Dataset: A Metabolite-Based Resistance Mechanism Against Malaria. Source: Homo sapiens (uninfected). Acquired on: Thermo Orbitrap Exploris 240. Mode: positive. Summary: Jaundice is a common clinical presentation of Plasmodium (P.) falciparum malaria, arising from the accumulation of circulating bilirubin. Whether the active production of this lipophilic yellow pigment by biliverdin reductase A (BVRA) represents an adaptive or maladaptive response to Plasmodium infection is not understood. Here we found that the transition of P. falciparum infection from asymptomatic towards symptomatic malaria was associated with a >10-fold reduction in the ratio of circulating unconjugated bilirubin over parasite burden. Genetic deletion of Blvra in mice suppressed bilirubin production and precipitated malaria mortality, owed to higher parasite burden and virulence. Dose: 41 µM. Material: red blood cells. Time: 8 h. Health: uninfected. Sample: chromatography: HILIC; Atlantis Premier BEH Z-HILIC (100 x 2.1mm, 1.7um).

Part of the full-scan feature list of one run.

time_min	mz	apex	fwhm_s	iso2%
0.01	85.0758	2.5e5	1	-
0.18	393.3384	1.2e5	38	-
0.33	167.1539	1.2e5	18	-
0.72	628.1935	3.1e5	5	30
0.72	707.4898	2.1e5	5	-
0.72	721.5054	2.0e5	4	-
0.72	702.2121	1.8e5	5	-
0.72	776.2306	8.3e4	4	-
0.72	685.4339	6.9e4	4	-
0.72	704.2098	6.8e4	5	-
0.72	800.9173	4.2e4	4	-
0.73	554.1749	4.4e5	4	-
0.73	420.2585	2.7e5	5	-
0.73	593.4409	2.2e5	6	-
0.73	637.4671	2.2e5	5	-
0.73	549.4148	2.1e5	5	-
0.73	659.4803	2.0e5	5	-
0.73	750.4063	2.0e5	7	42
0.73	604.3316	2.0e5	5	-
0.73	463.1297	1.4e5	5	-
0.73	476.3205	1.3e5	4	-
0.73	371.1006	1.1e5	5	-
0.73	726.0208	8.0e4	5	-
0.73	701.4082	6.7e4	4	-
0.75	394.3521	5.3e5	5	-
0.75	399.1774	4.5e5	5	-
0.75	333.2995	2.9e5	6	-
0.75	615.4541	2.7e5	5	-
0.75	571.4278	2.3e5	5	-
0.75	648.4307	2.2e5	5	-
0.75	540.4459	2.0e5	7	-
0.75	703.5060	2.0e5	5	-
0.75	462.3418	1.8e5	6	-
0.75	526.4303	1.8e5	8	-
0.75	681.9947	1.7e5	5	-
0.75	527.4014	1.7e5	5	-
0.75	766.5298	1.4e5	6	-
0.75	411.1408	1.4e5	5	-
0.75	370.2582	1.4e5	6	-
0.75	273.0965	1.3e5	4	-
